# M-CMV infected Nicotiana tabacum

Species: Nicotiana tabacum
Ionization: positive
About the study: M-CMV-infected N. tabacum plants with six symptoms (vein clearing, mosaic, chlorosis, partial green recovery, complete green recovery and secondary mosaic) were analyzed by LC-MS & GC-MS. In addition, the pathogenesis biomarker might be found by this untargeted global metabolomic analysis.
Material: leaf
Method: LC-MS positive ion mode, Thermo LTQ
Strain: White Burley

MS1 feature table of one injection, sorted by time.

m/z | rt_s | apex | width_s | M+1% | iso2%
303.1 | 56 | 5.1e4 | 2 | - | -
341.2 | 56 | 4.2e4 | 3 | - | -
212.0 | 56 | 2.5e4 | 3 | - | -
135.3 | 57 | 7.0e4 | 1 | - | -
122.0 | 57 | 1.8e4 | 4 | - | -
88.0 | 57 | 3.4e4 | 7 | - | -
208.1 | 57 | 1.8e4 | 6 | - | -
299.5 | 57 | 1.4e4 | 2 | - | -
300.1 | 58 | 4.5e4 | 3 | - | -
220.1 | 58 | 6.3e4 | 2 | 18 | -
396.1 | 58 | 2.5e4 | 2 | 25 | 16
235.0 | 58 | 2.1e4 | 2 | - | -
292.0 | 58 | 1.8e4 | 3 | - | -
266.0 | 58 | 1.7e4 | 6 | - | -
395.4 | 59 | 1.6e4 | 3 | - | -
178.0 | 59 | 1.3e4 | 11 | - | -
219.2 | 59 | 6.9e4 | 4 | - | -
233.2 | 59 | 3.2e4 | 2 | - | -
218.2 | 59 | 1.8e4 | 5 | - | -
117.0 | 59 | 1.5e4 | 9 | - | -
174.1 | 60 | 5.1e4 | 3 | - | -
274.2 | 60 | 2.3e4 | 2 | - | -
662.2 | 60 | 1.4e4 | 3 | 14 | -
346.1 | 60 | 3.6e4 | 2 | - | -
484.3 | 60 | 1.9e4 | 2 | 21 | 29
186.1 | 61 | 4.7e4 | 10 | - | -
217.2 | 61 | 4.3e4 | 2 | - | -
100.1 | 61 | 4.2e4 | 2 | - | -
139.1 | 61 | 3.1e4 | 2 | - | -
295.9 | 61 | 2.7e4 | 7 | - | -
222.1 | 61 | 1.4e4 | 7 | - | -
176.1 | 62 | 1.6e4 | 10 | - | -
705.4 | 62 | 1.3e4 | 2 | 19 | -
164.1 | 62 | 4.1e4 | 12 | - | -
189.1 | 62 | 2.3e4 | 3 | - | -
260.2 | 62 | 1.3e4 | 3 | - | -
134.0 | 63 | 2.0e4 | 3 | - | -
238.1 | 64 | 6.0e4 | 2 | 16 | -
182.0 | 64 | 4.1e4 | 11 | - | -
192.1 | 64 | 4.3e4 | 3 | - | -
245.2 | 64 | 3.4e4 | 2 | - | -
284.2 | 64 | 1.8e4 | 3 | - | -
262.0 | 64 | 1.4e4 | 2 | - | -
247.2 | 65 | 1.7e4 | 2 | - | -
338.2 | 65 | 4.8e4 | 2 | - | -
447.9 | 65 | 3.9e4 | 2 | - | -
242.9 | 65 | 2.9e4 | 2 | - | -
447.4 | 65 | 1.8e4 | 3 | - | -
254.0 | 65 | 1.5e4 | 2 | - | -
130.0 | 66 | 5.5e4 | 2 | - | -
221.9 | 66 | 4.3e4 | 1 | - | -
160.1 | 66 | 2.0e4 | 5 | - | -
427.1 | 67 | 5.8e4 | 2 | 24 | 6
99.1 | 67 | 4.9e4 | 2 | - | -
263.1 | 67 | 2.4e4 | 2 | - | -
231.9 | 67 | 2.0e4 | 2 | - | -
272.2 | 67 | 1.4e4 | 2 | - | -
321.3 | 67 | 1.3e4 | 2 | - | -
402.6 | 67 | 4.1e4 | 2 | 24 | -
510.9 | 67 | 3.3e4 | 3 | 38 | -
391.2 | 67 | 2.9e4 | 22 | - | -
415.0 | 67 | 2.7e4 | 2 | - | -
663.8 | 67 | 2.0e4 | 2 | 41 | -
513.0 | 67 | 1.8e4 | 2 | - | -
449.2 | 67 | 1.5e4 | 3 | - | -
392.1 | 67 | 1.3e4 | 5 | - | -
124.1 | 67 | 7.0e4 | 3 | - | -
661.8 | 67 | 6.6e4 | 2 | - | -
607.9 | 67 | 5.1e4 | 2 | - | -
225.9 | 67 | 4.4e4 | 2 | - | -
610.1 | 67 | 4.2e4 | 2 | - | -
476.0 | 67 | 3.4e4 | 2 | - | -
175.1 | 67 | 3.0e4 | 3 | - | -
107.1 | 67 | 2.1e4 | 2 | - | -
834.5 | 67 | 2.1e4 | 3 | - | -
657.2 | 67 | 2.0e4 | 3 | - | -
759.3 | 67 | 1.7e4 | 2 | - | -
510.0 | 68 | 3.5e4 | 3 | - | -
303.5 | 68 | 3.4e4 | 3 | - | -
225.2 | 68 | 2.0e4 | 3 | - | -
403.0 | 68 | 1.6e4 | 3 | - | -
661.0 | 68 | 1.4e4 | 2 | - | -
302.0 | 68 | 2.7e4 | 3 | - | -
237.0 | 68 | 2.1e4 | 6 | - | -
404.2 | 68 | 1.9e4 | 3 | - | -
176.1 | 68 | 1.5e4 | 5 | - | -
356.1 | 69 | 7.5e4 | 1 | 16 | 19
142.2 | 69 | 4.8e4 | 2 | - | -
491.0 | 69 | 3.3e4 | 1 | - | -
220.1 | 69 | 1.6e4 | 2 | - | -
130.1 | 69 | 1.4e4 | 2 | - | -
286.1 | 69 | 3.2e4 | 2 | - | -
214.1 | 69 | 2.9e4 | 2 | - | -
190.1 | 69 | 2.9e4 | 2 | - | -
148.2 | 69 | 2.8e4 | 2 | - | -
119.0 | 69 | 2.1e4 | 2 | - | -
344.3 | 69 | 2.0e4 | 3 | - | -
200.1 | 69 | 2.0e4 | 3 | - | -
296.1 | 69 | 2.0e4 | 3 | - | -
206.1 | 69 | 1.8e4 | 3 | - | -
178.1 | 69 | 1.4e4 | 3 | - | -
229.2 | 70 | 6.7e4 | 2 | - | -
314.2 | 70 | 4.8e4 | 1 | 21 | 16
308.2 | 70 | 4.2e4 | 2 | - | -
231.2 | 70 | 3.5e4 | 2 | - | -
319.2 | 70 | 1.9e4 | 2 | 35 | -
115.1 | 70 | 1.7e4 | 3 | - | -
440.6 | 70 | 6.2e4 | 2 | - | -
322.5 | 70 | 3.6e4 | 3 | - | -
189.1 | 70 | 1.8e4 | 3 | - | -
590.1 | 70 | 1.7e4 | 2 | 57 | -
416.2 | 70 | 1.4e4 | 2 | - | -
364.0 | 70 | 2.9e4 | 2 | 22 | -
329.3 | 70 | 1.5e4 | 3 | - | -
247.1 | 71 | 1.7e4 | 10 | - | -
246.1 | 71 | 1.4e4 | 2 | - | -
337.8 | 72 | 1.6e4 | 6 | - | -
400.0 | 72 | 1.8e4 | 4 | - | -
235.9 | 72 | 6.0e4 | 7 | - | -
441.0 | 72 | 5.1e4 | 8 | - | -
354.8 | 73 | 5.7e4 | 4 | 26 | 10
439.1 | 73 | 6.2e4 | 6 | - | -
360.3 | 73 | 4.7e4 | 6 | - | -
838.1 | 74 | 2.2e4 | 6 | - | -
629.8 | 74 | 1.5e4 | 4 | - | -
363.0 | 74 | 7.4e4 | 6 | - | -
354.1 | 74 | 4.5e4 | 3 | - | -
80.2 | 74 | 3.6e4 | 4 | - | -
110.2 | 74 | 2.5e4 | 5 | - | -
232.0 | 74 | 1.6e4 | 3 | 17 | -
442.0 | 74 | 1.5e4 | 6 | - | -
440.2 | 75 | 3.5e4 | 6 | - | -
402.8 | 75 | 3.0e4 | 6 | 31 | 14
240.1 | 75 | 1.4e4 | 6 | - | -
238.3 | 75 | 1.4e4 | 3 | - | -
174.1 | 75 | 2.4e4 | 2 | - | -
364.0 | 75 | 2.1e4 | 6 | 32 | -
632.4 | 75 | 1.3e4 | 3 | - | -
215.1 | 76 | 6.9e4 | 8 | - | -
138.1 | 76 | 3.7e4 | 3 | - | -
224.9 | 76 | 3.6e4 | 6 | - | -
190.2 | 76 | 3.4e4 | 4 | - | -
646.7 | 76 | 2.9e4 | 6 | 35 | -
838.7 | 76 | 2.6e4 | 2 | - | -
400.3 | 76 | 2.6e4 | 3 | - | -
173.1 | 76 | 2.4e4 | 3 | - | -
630.8 | 76 | 2.1e4 | 5 | 40 | -
158.3 | 76 | 2.0e4 | 2 | - | -
615.0 | 76 | 1.5e4 | 6 | 26 | 12
436.1 | 76 | 1.5e4 | 2 | - | -
154.2 | 76 | 1.5e4 | 2 | - | -
305.1 | 76 | 1.3e4 | 2 | - | -
170.1 | 76 | 6.1e4 | 2 | - | -
82.8 | 76 | 6.1e4 | 7 | - | -
406.9 | 76 | 5.7e4 | 6 | - | -
316.1 | 76 | 5.2e4 | 2 | - | -
522.1 | 76 | 2.8e4 | 3 | - | -
227.1 | 76 | 1.5e4 | 4 | - | -
301.1 | 77 | 1.5e4 | 2 | - | -
292.2 | 77 | 3.5e4 | 2 | - | -
237.1 | 77 | 1.7e4 | 4 | - | -
95.6 | 78 | 5.3e4 | 3 | - | -
214.2 | 78 | 3.5e4 | 2 | - | -
344.3 | 78 | 1.6e4 | 3 | - | -
321.2 | 78 | 5.6e4 | 4 | - | -
160.2 | 78 | 2.6e4 | 4 | - | -
129.1 | 78 | 1.3e4 | 4 | - | -
323.3 | 79 | 3.3e4 | 1 | - | -
296.0 | 79 | 2.8e4 | 4 | - | -
200.1 | 79 | 2.4e4 | 6 | - | -
384.2 | 79 | 2.0e4 | 3 | - | -
401.3 | 79 | 1.8e4 | 2 | - | -
360.2 | 79 | 1.7e4 | 3 | - | -
228.1 | 79 | 1.5e4 | 3 | - | -
340.3 | 79 | 6.1e4 | 2 | - | -
342.0 | 79 | 3.2e4 | 3 | - | -
107.0 | 79 | 2.6e4 | 2 | - | -
384.0 | 79 | 2.4e4 | 2 | - | -
310.2 | 79 | 1.5e4 | 4 | - | -
456.6 | 79 | 1.4e4 | 3 | - | -
297.1 | 79 | 1.3e4 | 4 | - | -
147.0 | 79 | 7.5e4 | 2 | - | -
267.0 | 79 | 5.4e4 | 2 | 31 | -
338.2 | 79 | 4.1e4 | 2 | - | -
288.1 | 79 | 3.5e4 | 2 | - | -
366.1 | 79 | 2.7e4 | 2 | - | -
233.4 | 79 | 2.6e4 | 2 | - | -
234.1 | 79 | 2.5e4 | 4 | - | -
266.1 | 79 | 2.1e4 | 2 | - | -
309.1 | 79 | 1.8e4 | 4 | - | -
308.3 | 79 | 1.5e4 | 4 | - | -
303.6 | 79 | 1.3e4 | 7 | - | -
130.1 | 80 | 5.2e4 | 3 | - | -
322.1 | 80 | 5.0e4 | 2 | - | -
439.1 | 80 | 4.7e4 | 2 | - | -
110.9 | 80 | 4.1e4 | 5 | 12 | -
290.1 | 80 | 3.4e4 | 2 | - | -
320.2 | 80 | 1.8e4 | 3 | - | -
611.3 | 80 | 1.4e4 | 2 | - | -
283.1 | 80 | 1.3e4 | 4 | - | -
221.1 | 80 | 3.2e4 | 2 | - | -
229.2 | 80 | 2.3e4 | 7 | - | -
289.3 | 80 | 2.1e4 | 2 | - | -
292.0 | 80 | 1.7e4 | 4 | - | -
346.4 | 80 | 1.6e4 | 2 | - | -
348.2 | 80 | 1.3e4 | 4 | - | -
359.1 | 80 | 1.3e4 | 3 | - | -
214.2 | 81 | 5.8e4 | 2 | - | -
241.2 | 81 | 3.9e4 | 14 | - | -
274.2 | 81 | 3.2e4 | 3 | 23 | -
249.2 | 81 | 1.6e4 | 3 | - | -
349.2 | 81 | 1.4e4 | 3 | - | -
278.4 | 81 | 3.6e4 | 4 | - | -
312.3 | 82 | 3.0e4 | 2 | - | -
477.1 | 82 | 1.9e4 | 2 | 24 | -
395.3 | 82 | 1.5e4 | 4 | 24 | -
317.2 | 82 | 1.4e4 | 2 | - | -
389.7 | 82 | 1.3e4 | 4 | - | -
185.1 | 82 | 7.5e4 | 3 | - | -
82.8 | 82 | 7.0e4 | 2 | - | -
208.1 | 82 | 3.5e4 | 2 | - | -
270.2 | 82 | 2.1e4 | 3 | - | -
347.5 | 82 | 1.8e4 | 2 | - | -
470.2 | 82 | 1.5e4 | 2 | - | -
375.1 | 82 | 4.4e4 | 2 | 39 | -
366.1 | 82 | 2.6e4 | 2 | - | -
82.2 | 82 | 1.7e4 | 5 | - | -
614.8 | 82 | 1.6e4 | 2 | 37 | -
319.2 | 82 | 1.6e4 | 2 | - | -
415.9 | 83 | 5.3e4 | 3 | - | -
232.1 | 83 | 4.2e4 | 2 | - | -
190.1 | 83 | 3.6e4 | 3 | - | -
426.0 | 83 | 2.8e4 | 2 | - | -
381.9 | 83 | 2.8e4 | 1 | 25 | -
427.2 | 83 | 1.5e4 | 2 | - | -
621.6 | 83 | 1.5e4 | 2 | 33 | -
425.5 | 83 | 4.8e4 | 2 | - | -
453.8 | 83 | 3.4e4 | 2 | 25 | -
613.4 | 83 | 1.7e4 | 2 | - | -
343.0 | 83 | 1.7e4 | 2 | - | -
542.1 | 83 | 1.5e4 | 1 | - | -
113.1 | 83 | 1.4e4 | 2 | - | -
189.2 | 84 | 5.4e4 | 2 | - | -
261.3 | 84 | 4.2e4 | 3 | - | -
267.1 | 84 | 4.0e4 | 2 | - | -
248.1 | 84 | 3.1e4 | 2 | - | -
558.5 | 84 | 2.9e4 | 1 | - | -
266.1 | 84 | 1.6e4 | 3 | - | -
209.1 | 84 | 1.4e4 | 4 | - | -
142.2 | 84 | 5.1e4 | 2 | - | -
193.0 | 84 | 4.8e4 | 2 | - | -
184.1 | 84 | 2.4e4 | 16 | - | -
174.1 | 84 | 2.2e4 | 8 | - | -
219.1 | 84 | 2.1e4 | 2 | - | -
299.1 | 84 | 1.8e4 | 2 | - | -
156.2 | 84 | 1.4e4 | 3 | - | -
354.2 | 85 | 1.8e4 | 4 | - | -
119.0 | 85 | 4.0e4 | 2 | - | -
141.0 | 85 | 2.8e4 | 2 | - | -
441.0 | 85 | 2.8e4 | 3 | 29 | -
324.7 | 85 | 2.8e4 | 3 | - | -
281.2 | 85 | 1.6e4 | 8 | - | -
237.1 | 85 | 1.4e4 | 8 | - | -
264.1 | 85 | 1.3e4 | 2 | - | -
269.2 | 86 | 2.0e4 | 2 | - | -
364.1 | 86 | 1.6e4 | 2 | - | -
191.2 | 86 | 1.4e4 | 8 | - | -
224.1 | 86 | 3.1e4 | 3 | - | -
242.2 | 86 | 2.0e4 | 5 | - | -
238.1 | 86 | 1.6e4 | 4 | - | -
225.1 | 86 | 1.4e4 | 8 | - | -
301.2 | 86 | 1.3e4 | 7 | - | -
226.1 | 87 | 6.4e4 | 2 | 20 | -
599.5 | 87 | 5.0e4 | 2 | 36 | 10
236.1 | 87 | 3.4e4 | 6 | - | -
295.2 | 87 | 2.9e4 | 4 | - | -
175.1 | 87 | 1.8e4 | 6 | - | -
217.1 | 87 | 1.6e4 | 9 | - | -
635.2 | 87 | 1.3e4 | 3 | 32 | -
253.0 | 87 | 4.0e4 | 2 | - | -
286.2 | 87 | 3.1e4 | 3 | - | -
219.2 | 87 | 3.0e4 | 2 | - | -
296.0 | 87 | 2.9e4 | 8 | - | -
291.2 | 87 | 2.2e4 | 2 | - | -
235.2 | 87 | 1.8e4 | 8 | - | -
392.2 | 87 | 1.7e4 | 9 | - | -
247.2 | 88 | 3.1e4 | 2 | - | -
194.1 | 88 | 2.2e4 | 18 | - | -
478.2 | 88 | 1.8e4 | 3 | - | -
198.1 | 88 | 6.7e4 | 16 | - | -
304.1 | 88 | 6.6e4 | 8 | 26 | -
91.0 | 88 | 6.3e4 | 9 | - | -
322.2 | 88 | 2.9e4 | 3 | - | -
101.0 | 88 | 1.8e4 | 9 | - | -
149.0 | 89 | 5.7e4 | 2 | - | -
105.9 | 89 | 5.0e4 | 8 | - | -
159.1 | 89 | 4.2e4 | 18 | - | -
307.1 | 89 | 2.9e4 | 2 | - | -
254.1 | 89 | 2.5e4 | 2 | - | -
234.1 | 89 | 2.4e4 | 6 | - | -
239.2 | 89 | 1.3e4 | 6 | - | -
114.1 | 89 | 1.3e4 | 9 | - | -
263.1 | 89 | 3.4e4 | 2 | - | -
216.1 | 89 | 2.1e4 | 6 | - | -
214.1 | 89 | 1.9e4 | 3 | - | -
154.1 | 89 | 1.6e4 | 3 | - | -
123.1 | 90 | 2.0e4 | 17 | - | -
105.1 | 90 | 1.9e4 | 9 | - | -
410.0 | 90 | 1.9e4 | 3 | 28 | -
612.2 | 90 | 1.4e4 | 2 | - | -
284.1 | 90 | 3.9e4 | 2 | - | -
288.2 | 90 | 3.2e4 | 2 | - | -
435.3 | 90 | 1.9e4 | 2 | - | -
209.1 | 90 | 1.7e4 | 5 | - | -
475.5 | 90 | 1.7e4 | 2 | - | -
144.1 | 90 | 1.6e4 | 9 | - | -
289.2 | 90 | 1.6e4 | 2 | - | -
325.0 | 90 | 1.3e4 | 4 | - | -
230.2 | 90 | 1.3e4 | 8 | - | -
84.0 | 90 | 6.5e4 | 9 | - | -
118.1 | 90 | 4.6e4 | 9 | - | -
116.0 | 90 | 3.5e4 | 9 | - | -
233.1 | 90 | 2.7e4 | 3 | - | -
85.1 | 90 | 2.5e4 | 8 | - | -
178.1 | 90 | 2.4e4 | 2 | - | -
152.1 | 90 | 2.4e4 | 8 | - | -
303.5 | 90 | 1.7e4 | 3 | - | -
328.2 | 90 | 1.7e4 | 3 | - | -
314.1 | 90 | 1.5e4 | 2 | - | -
200.1 | 91 | 4.3e4 | 3 | - | -
252.2 | 91 | 3.1e4 | 2 | - | -
201.1 | 91 | 1.9e4 | 13 | - | -
346.2 | 91 | 7.3e4 | 2 | 17 | -
267.1 | 91 | 4.2e4 | 3 | - | -
251.2 | 91 | 1.8e4 | 2 | - | -
86.1 | 91 | 1.6e4 | 4 | - | -
479.6 | 92 | 1.9e4 | 1 | - | -
370.1 | 92 | 1.8e4 | 4 | - | -
337.4 | 92 | 1.4e4 | 3 | - | -
412.5 | 92 | 6.0e4 | 2 | - | -
166.8 | 92 | 5.2e4 | 3 | - | -
89.1 | 92 | 3.2e4 | 2 | - | -
327.1 | 92 | 3.1e4 | 2 | - | -
434.1 | 92 | 2.3e4 | 3 | - | -
481.8 | 92 | 2.2e4 | 4 | - | -
472.3 | 92 | 2.1e4 | 2 | - | -
537.0 | 92 | 1.8e4 | 2 | - | -
525.0 | 92 | 1.7e4 | 2 | - | -
501.8 | 92 | 1.5e4 | 3 | - | -
694.9 | 92 | 1.5e4 | 2 | - | -
590.1 | 92 | 5.1e4 | 2 | - | -
296.9 | 92 | 1.7e4 | 3 | - | -
591.6 | 92 | 1.4e4 | 3 | - | -
457.3 | 92 | 1.3e4 | 2 | - | -
367.0 | 92 | 1.3e4 | 3 | - | -
157.1 | 93 | 7.5e4 | 2 | - | -
413.1 | 93 | 6.1e4 | 3 | 32 | 7
207.3 | 93 | 2.5e4 | 4 | - | -
438.9 | 93 | 2.0e4 | 3 | - | -
422.1 | 93 | 2.0e4 | 2 | - | -
368.2 | 93 | 1.4e4 | 3 | - | -
265.3 | 93 | 4.6e4 | 2 | - | -
430.6 | 93 | 1.3e4 | 3 | - | -
166.1 | 94 | 3.4e4 | 9 | - | -
680.2 | 94 | 3.1e4 | 1 | 38 | 7
229.2 | 94 | 2.2e4 | 2 | - | -
283.3 | 94 | 1.8e4 | 2 | - | -
659.4 | 94 | 1.4e4 | 1 | - | -
180.1 | 94 | 6.0e4 | 10 | - | -
300.2 | 94 | 2.7e4 | 5 | - | -
314.2 | 94 | 1.8e4 | 2 | - | -
462.3 | 94 | 1.6e4 | 2 | - | -
154.1 | 94 | 1.5e4 | 4 | - | -
375.2 | 95 | 5.5e4 | 2 | 25 | 11
288.2 | 95 | 3.7e4 | 2 | - | -
304.1 | 95 | 7.3e4 | 10 | - | -
91.0 | 95 | 6.2e4 | 10 | - | -
105.9 | 95 | 4.1e4 | 6 | - | -
224.1 | 95 | 2.8e4 | 8 | - | -
235.9 | 95 | 2.7e4 | 3 | - | -
269.2 | 95 | 2.1e4 | 2 | - | -
92.0 | 95 | 1.8e4 | 10 | - | -
232.1 | 95 | 1.6e4 | 9 | - | -
121.1 | 95 | 1.4e4 | 9 | - | -
446.0 | 95 | 1.4e4 | 2 | - | -
152.1 | 96 | 4.4e4 | 7 | - | -
296.0 | 96 | 3.9e4 | 6 | - | -
186.1 | 96 | 3.3e4 | 10 | - | -
404.2 | 96 | 2.5e4 | 2 | 36 | -
319.3 | 96 | 1.8e4 | 3 | - | -
192.1 | 96 | 1.6e4 | 10 | - | -
158.2 | 96 | 1.4e4 | 19 | - | -
146.1 | 96 | 4.1e4 | 3 | - | -
261.2 | 96 | 2.6e4 | 2 | - | -
257.2 | 96 | 2.3e4 | 2 | - | -
403.5 | 96 | 2.2e4 | 2 | - | -
125.1 | 96 | 1.8e4 | 3 | - | -
129.1 | 96 | 1.3e4 | 10 | - | -
162.1 | 97 | 3.5e4 | 3 | - | -
303.4 | 97 | 6.4e4 | 2 | - | -
